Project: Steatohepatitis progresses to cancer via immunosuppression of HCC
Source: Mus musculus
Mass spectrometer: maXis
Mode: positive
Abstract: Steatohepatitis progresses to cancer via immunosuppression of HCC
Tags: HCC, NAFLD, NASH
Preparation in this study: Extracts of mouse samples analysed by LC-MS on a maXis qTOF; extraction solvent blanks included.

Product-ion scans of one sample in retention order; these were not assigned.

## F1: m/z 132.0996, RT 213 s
<15% | 108.9564
>50% | 86.0963; 132.1002

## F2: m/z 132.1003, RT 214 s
<15% | 76.8805; 77.9443; 97.0103; 99.0212; 128.8395
15-50% | 113.9605
>50% | 86.0973; 132.1009

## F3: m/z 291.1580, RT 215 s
<15% | 81.0312; 95.0865; 104.0164; 124.0730; 126.0865; 130.1183; 168.0988; 168.9142; 203.0833; 227.1435; 241.1787; 246.1058; 268.9687; 275.1430; 288.0486
15-50% | 133.0636; 197.9706; 201.1279; 203.1094; 253.0905; 268.1780
>50% | 291.1590

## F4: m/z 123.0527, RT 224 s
<15% | 105.0372; 113.0038
15-50% | 80.0496; 113.9617
>50% | 123.0530

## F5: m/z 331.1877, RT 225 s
<15% | 166.0761; 264.1129; 329.1979
15-50% | 98.1138; 119.0853; 148.0802; 157.0994; 160.1292; 171.0786; 173.0945; 199.1083; 238.1284; 241.1150; 249.1512; 259.0757; 267.1690; 306.1096; 313.1474; 314.1890
>50% | 147.0777; 313.1805; 331.1855

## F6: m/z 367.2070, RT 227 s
<15% | 95.0860; 107.0791; 225.0774; 273.1615; 279.0751; 305.2163
15-50% | 203.1421; 249.1588; 255.1707; 283.1643; 292.1617; 294.1503; 301.1743; 322.1581; 324.0572; 324.6753; 331.1885; 347.1813; 349.2052; 365.1900; 365.2129
>50% | 367.2072

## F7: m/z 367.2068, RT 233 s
<15% | 107.0545; 157.0983; 210.1306; 219.0731; 245.1239; 260.0716; 271.1269; 283.1514; 316.3697; 324.1731; 333.2093; 338.2241; 339.2319; 346.0701; 347.1704
15-50% | 265.0908; 287.1675; 289.1802; 301.1770; 331.1795; 365.1942
>50% | 367.2087

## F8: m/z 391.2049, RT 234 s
15-50% | 107.0859; 123.0906; 126.1505; 150.9806; 171.0681; 177.1156; 181.1388; 192.1429; 197.1402; 215.1396; 258.1679; 273.9106; 294.1400; 321.2302; 325.1580; 352.9909; 356.1716
>50% | 267.1696; 374.1999; 376.2160; 389.1969; 391.2060

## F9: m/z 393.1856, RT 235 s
<15% | 97.0478; 181.0279; 185.0817; 190.9276; 199.0659; 201.0882; 217.0302; 225.0651; 238.9832; 268.1812; 283.1393; 297.1493; 319.1694; 335.1665; 337.3110; 346.1891; 355.1870; 375.1732; 376.2182; 387.7173; 391.2203
>50% | 393.1862

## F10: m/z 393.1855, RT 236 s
<15% | 84.0431; 86.0515; 189.1291; 199.1506; 237.0839; 255.0818; 256.1191; 283.3064; 296.1688; 329.1975; 330.1707; 343.1637; 348.1749; 351.1419; 374.1777; 374.2737; 374.6505; 376.1732; 390.7380
15-50% | 375.1763; 391.2090
>50% | 393.1805

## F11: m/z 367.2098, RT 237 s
<15% | 153.1140; 157.1069; 223.1542; 255.1673; 266.0927; 269.1429; 304.0819; 324.1398; 331.1824; 332.1967; 338.2024; 357.2332
15-50% | 114.0642; 267.1728; 285.1809; 302.1844; 303.1537; 339.2197; 356.2216; 357.6526; 365.1959
>50% | 367.2062

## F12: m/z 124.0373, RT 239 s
<15% | 80.0481; 99.9477; 113.9615
>50% | 124.0388

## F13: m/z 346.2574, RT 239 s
<15% | 133.1026; 134.0622; 137.0971; 173.1000; 173.1131; 184.9774; 198.8212; 251.0779; 267.1666; 277.2122; 283.1526; 297.0893; 311.2178; 317.1763; 323.6840; 324.0872; 324.1385; 335.1571; 340.1142
15-50% | 160.1302; 232.1455
>50% | 346.2539

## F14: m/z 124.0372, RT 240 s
<15% | 78.0255; 117.9540
>50% | 124.0372

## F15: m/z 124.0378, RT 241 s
<15% | 84.9564; 113.9603
>50% | 124.0374

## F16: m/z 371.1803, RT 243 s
<15% | 86.0977; 95.0894; 103.0363; 129.0640; 137.0936; 160.1314; 169.1177; 257.0518; 265.1866; 267.1829; 269.1855; 273.1348; 275.1769; 277.1704; 327.0488; 340.1859; 351.0556; 354.6763; 355.6877; 369.2184
15-50% | 369.0618
>50% | 371.1797

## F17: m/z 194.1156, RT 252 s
<15% | 99.9890; 107.0467; 120.0829; 127.0581; 152.9371; 164.9796; 170.9721; 172.9895; 192.1208
15-50% | 135.0408
>50% | 194.1133

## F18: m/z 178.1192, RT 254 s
<15% | 81.0703; 87.0223; 125.0191; 167.0161; 173.0371
>50% | 178.1203

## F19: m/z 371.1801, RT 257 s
<15% | 111.0437; 153.0867; 187.1397; 226.9974; 242.0508; 249.1607; 255.2062; 256.0810; 283.1402; 308.1914; 332.6930; 333.2130; 351.1800; 351.2246; 354.2513; 361.6588; 369.1201; 369.1624; 369.2398
15-50% | 171.1107
>50% | 353.1662; 371.1833

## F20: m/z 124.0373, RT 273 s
<15% | 83.0574; 84.9572; 113.0146; 113.9615
>50% | 124.0378

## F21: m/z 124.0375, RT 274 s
<15% | 76.0782; 90.9469; 99.9482; 100.0275; 113.9643; 114.9610; 115.0306
>50% | 124.0381

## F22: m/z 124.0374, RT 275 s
<15% | 78.0358; 84.9604; 105.0417; 113.9610
>50% | 124.0376

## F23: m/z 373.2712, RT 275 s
<15% | 99.0428; 220.0209; 356.1255
15-50% | 127.0478; 131.0827; 159.1139; 161.1067; 225.1621; 290.0886; 308.0724; 321.2405; 325.1164; 331.1500; 332.8163; 337.2356; 354.2535; 355.2629; 356.2653; 371.1822; 371.2267
>50% | 371.2570; 373.2687

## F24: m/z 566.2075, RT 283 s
<15% | 84.0802; 299.1259; 371.2540; 400.2570; 409.2048; 411.2032; 427.2966; 428.2184; 432.6982; 445.1742; 446.2261; 463.2071; 471.1498; 525.1967; 526.1793; 545.1959; 563.2523; 563.3340
15-50% | 427.2119; 445.2234; 544.2032
>50% | 543.1924

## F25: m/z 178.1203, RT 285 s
<15% | 110.0964; 119.0319; 123.1186; 130.9998; 132.9710; 134.0558; 137.9199; 158.0574
15-50% | 149.0083
>50% | 178.1211

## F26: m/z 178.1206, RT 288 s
<15% | 131.0060; 135.9207; 136.9242; 139.0294; 167.0191; 176.0424
15-50% | 93.9040; 119.0470
>50% | 178.1197

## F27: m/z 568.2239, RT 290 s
<15% | 373.2749; 394.2102; 412.2214; 413.2695; 429.1841; 448.2449; 465.2477; 491.1746; 509.1861; 510.1807; 529.1951; 545.1169; 547.2128
15-50% | 393.2101; 429.2295; 430.2362; 447.2417; 528.2013; 546.2089
>50% | 411.2187; 527.1966; 545.2071

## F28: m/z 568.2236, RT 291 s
<15% | 355.2614; 373.2669; 394.2134; 409.2031; 412.2223; 430.2332; 448.2337; 465.2478; 491.1801; 509.1883; 510.2048; 511.1857; 528.1995; 529.1835; 547.2106
15-50% | 393.2070; 429.2322; 447.2389; 546.2106
>50% | 411.2204; 527.1968; 545.2066

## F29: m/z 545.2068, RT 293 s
15-50% | 145.1042; 247.1619; 302.9502; 355.2597; 393.2088; 410.1782; 411.2232; 412.2227; 428.2013; 430.2985; 447.2397; 478.2155; 498.4935; 507.4990; 510.4864; 526.4914; 543.1707; 543.2893; 543.3303
>50% | 429.2990; 527.1904; 545.2047

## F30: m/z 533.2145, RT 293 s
<15% | 152.1086; 183.1198; 209.0877; 273.0194; 273.1320; 281.1485; 285.1534; 319.0883; 338.1092; 397.3085; 399.3377; 402.0117; 462.3707; 482.3284; 497.2428
15-50% | 413.2614; 415.3227; 435.2287; 531.3652
>50% | 142.9367; 530.3431; 533.2134

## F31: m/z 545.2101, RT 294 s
<15% | 145.0987; 207.1219; 234.1532; 356.0685; 463.2617; 542.3690; 542.8911
15-50% | 179.0770; 355.2661; 430.3032; 445.2000; 447.2418; 451.5050; 468.3656; 498.4882; 526.5194; 527.2006; 542.8502; 543.1958; 543.3243; 545.2107
>50% | 429.2997

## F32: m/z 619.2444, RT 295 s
<15% | 228.9702; 297.1293; 318.6931; 373.2716; 388.1819; 445.1244; 471.1385; 529.1813; 546.2075; 617.3618
15-50% | 355.2590; 393.2014; 411.2174; 429.2297; 447.2414; 449.1919; 509.1745; 528.1959; 533.7696; 545.2078
>50% | 527.1991; 619.2430

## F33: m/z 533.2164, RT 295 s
<15% | 99.0442; 236.1549; 313.1024; 357.8186; 403.2450; 413.2659; 443.1939; 530.3408; 530.9186
15-50% | 125.0936; 145.0310; 187.0883; 269.1875; 411.2472; 415.3213; 416.3173; 433.0590; 434.1822; 512.2521; 531.3590
>50% | 142.9393; 533.2123

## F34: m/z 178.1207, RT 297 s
<15% | 119.0034; 130.9874; 133.0962; 151.0661; 156.9703; 159.0077
>50% | 178.1192

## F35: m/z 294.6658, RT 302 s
15-50% | 81.0714; 99.8591; 106.0765; 123.0833; 133.0994; 145.0992; 154.9885; 159.1189; 189.1711; 213.1659; 213.2042; 217.0993; 244.1200; 264.3224; 273.1388; 281.0823; 283.1552
>50% | 113.9600; 205.0915; 214.0995; 223.1029; 272.1515

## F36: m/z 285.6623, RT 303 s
<15% | 143.0523; 145.0989; 185.0482; 196.0906; 197.1076; 225.1309; 234.1246; 245.1424; 254.1528; 263.1526; 269.1004
15-50% | 200.1119; 206.1097; 215.1180; 233.1270; 242.1333; 272.1534; 283.1585
>50% | 224.1225; 251.1396; 260.1447; 274.1549

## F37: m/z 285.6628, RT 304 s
<15% | 145.1002; 171.1120; 177.0814; 178.0823; 187.1033; 191.0969; 200.1126; 217.1159; 243.1447; 245.1410; 251.0935; 283.1642
15-50% | 206.1112; 242.1339; 251.1373; 260.1404; 263.1498; 272.1523; 274.1543
>50% | 215.1169; 224.1215; 233.1292

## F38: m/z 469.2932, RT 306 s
<15% | 159.1224; 160.1193; 173.1244; 175.1441; 189.1598; 227.1859; 229.1991; 251.1300; 259.1693; 277.1896; 355.2655; 375.3009; 385.2711; 421.3113; 429.2318; 448.2494; 453.2978; 457.7779
15-50% | 149.1309; 215.1747; 219.1369
>50% | 467.3164

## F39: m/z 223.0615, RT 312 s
<15% | 93.0585; 161.9700
15-50% | 135.0422; 136.0786; 141.9504; 149.1359; 157.0528; 164.9181; 167.0374; 183.0666; 189.0267; 190.9976; 205.1899; 206.1524; 206.1992; 207.0333; 211.1425
>50% | 209.0069; 223.0617

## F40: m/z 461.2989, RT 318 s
<15% | 81.0703; 358.1041; 385.1406
15-50% | 107.0808; 126.1005; 161.1324; 170.0796; 176.9468; 217.1761; 223.1087; 244.2122; 253.1397; 274.1443; 337.1543; 365.2264; 378.2469; 393.2339; 427.5194; 443.2867; 458.3604; 459.2440
>50% | 461.3033

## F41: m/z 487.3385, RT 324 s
<15% | 81.0676; 84.0795; 116.9587; 119.0869; 169.1170; 185.1308; 236.0560; 319.0747; 331.2323; 385.1071; 423.3224; 428.1794; 468.1613; 484.7091; 485.2632
15-50% | 161.1039; 311.1268; 313.2682; 425.3067; 434.2746; 485.3362
>50% | 487.3396

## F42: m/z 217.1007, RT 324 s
<15% | 87.9067; 105.0263; 131.9680; 149.0132; 151.9654; 152.9771; 161.1278; 180.1453; 190.0594; 192.9593; 193.0056; 202.1381
15-50% | 133.9250; 172.0661; 177.0015
>50% | 217.1005

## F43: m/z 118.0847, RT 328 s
<15% | 77.0287; 91.0515; 101.0582; 113.9630
15-50% | 103.0153
>50% | 118.0845

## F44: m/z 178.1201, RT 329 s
<15% | 104.0572; 109.0735; 115.9769; 130.0696; 132.9561; 141.1621; 148.0743; 149.0096
15-50% | 119.0462
>50% | 178.1209

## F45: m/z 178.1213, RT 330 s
<15% | 114.0239; 119.0472; 124.9901; 131.0466; 146.1618; 171.0092
15-50% | 131.0018; 149.0117
>50% | 178.1188

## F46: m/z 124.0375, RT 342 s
<15% | 83.0498; 84.9604; 113.9586
>50% | 124.0374

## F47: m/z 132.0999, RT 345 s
<15% | 87.0995; 89.9049; 101.9172; 112.0264; 113.9632
>50% | 86.0969; 132.1003

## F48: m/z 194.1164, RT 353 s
<15% | 89.0588; 120.0804; 135.0009; 149.1307; 152.9424; 166.0996; 170.9676; 171.0060; 172.9729; 176.9859
15-50% | 135.0415
>50% | 194.1148

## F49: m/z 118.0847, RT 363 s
<15% | 76.0365; 76.9260; 94.9453; 98.0177; 107.0220
>50% | 118.0831

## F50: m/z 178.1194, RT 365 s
15-50% | 86.9777; 137.9611; 168.0142
>50% | 85.0062; 97.9938; 119.0451; 131.0002; 149.0214

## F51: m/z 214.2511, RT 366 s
<15% | 125.9832; 130.9285; 131.9270; 141.0883; 148.0426; 150.9642; 153.9885; 161.9983; 164.0902; 164.9825; 172.9482; 173.9559; 175.0379; 191.0237; 191.9735; 192.7818; 201.1225; 204.1332
15-50% | 133.9638
>50% | 214.2486

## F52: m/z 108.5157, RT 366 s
15-50% | 89.9631
>50% | 87.0046; 93.0238; 96.0087

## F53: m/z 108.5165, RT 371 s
15-50% | 77.9967; 89.9252; 96.0040
>50% | 87.0045

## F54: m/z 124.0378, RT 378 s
<15% | 99.9497; 107.0144; 107.0575; 113.9629
>50% | 124.0375

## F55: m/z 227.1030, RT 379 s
<15% | 105.0683; 126.9663; 139.9987; 144.9653; 149.0553; 152.9848; 156.0868; 164.9699; 168.9787; 184.2186; 184.9909; 191.0655; 199.1098; 202.9967; 211.1299
15-50% | 106.0709; 117.9820; 158.0172; 165.0573; 186.0115; 217.0947
>50% | 227.1050

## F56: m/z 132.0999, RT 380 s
<15% | 107.9993; 108.9844; 116.0569
>50% | 86.0958; 132.1009

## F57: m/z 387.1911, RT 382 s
<15% | 145.0886; 149.0126; 161.1323; 185.1202; 220.1392; 328.9466; 331.0999; 335.2257; 355.2566; 369.1621
15-50% | 119.0822; 149.1318; 175.0116; 199.1434; 213.1613; 325.2480; 331.1307; 337.2519; 353.2495; 367.1438; 373.2731
>50% | 371.2591

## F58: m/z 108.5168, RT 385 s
>50% | 86.0052; 86.9925; 87.0059; 95.0287

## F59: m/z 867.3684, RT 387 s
<15% | 437.1900; 438.1954; 455.1672; 456.1863
15-50% | 454.1703
>50% | 453.1653

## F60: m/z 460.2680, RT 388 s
<15% | 192.1850; 201.1542; 282.1317; 338.1788; 367.1506; 412.1917
15-50% | 97.0630; 121.1065; 133.0976; 135.0782; 136.0831; 148.1180; 161.1339; 205.1500; 300.0850; 339.2210; 416.2130; 457.3658; 458.3694; 460.2690
>50% | 119.0829; 415.2073
